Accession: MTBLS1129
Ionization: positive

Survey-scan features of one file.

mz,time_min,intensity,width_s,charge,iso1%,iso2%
231.082,0.87,3.8e4,4,1,9,-
95.048,0.87,3.2e4,5,-,-,-
266.033,0.87,2.5e4,4,-,-,-
118.064,0.87,8.9e3,3,-,-,-
121.063,0.87,7.6e3,4,1,11,-
317.996,0.87,7.4e3,5,1,13,-
360.022,0.90,1.0e4,6,-,-,-
344.057,0.91,1.1e4,5,1,17,-
322.075,0.91,1.0e4,5,-,-,-
189.007,0.92,2.2e4,3,-,-,-
189.521,0.92,7.7e3,5,-,-,-
86.096,0.92,2.3e4,3,-,-,-
132.101,0.92,2.2e4,3,-,-,-
248.149,0.95,3.6e4,7,-,-,-
273.955,0.95,8.7e3,5,-,-,-
273.951,0.96,8.9e3,3,-,-,-
176.090,0.98,6.0e4,3,1,8,1
130.049,0.98,2.8e4,3,-,-,-
132.102,1.00,7.3e4,3,1,7,-
216.053,1.00,6.6e4,3,1,7,-
319.152,1.00,1.1e4,3,-,-,-
432.237,1.00,1.1e4,2,1,20,-
200.075,1.00,7.4e3,4,-,-,-
470.183,1.00,6.9e3,2,1,24,-
86.096,1.01,4.0e4,2,1,6,-
301.141,1.01,1.4e4,3,1,13,-
347.149,1.01,1.3e4,3,1,19,-
234.062,1.01,8.8e3,3,-,-,-
399.113,1.01,8.1e3,3,-,-,-
300.004,1.01,7.9e3,2,-,-,-
279.093,1.02,7.9e4,1,-,-,-
316.053,1.02,4.7e4,2,-,-,-
88.951,1.02,3.4e4,3,-,-,-
198.939,1.02,2.2e4,1,-,-,-
273.954,1.02,1.6e4,5,-,-,-
88.020,1.02,1.5e4,2,-,-,-
318.876,1.02,1.4e4,2,-,-,-
385.127,1.03,5.0e4,6,1,17,-
136.062,1.03,1.3e4,6,-,-,-
193.068,1.03,7.6e3,7,2,20,-
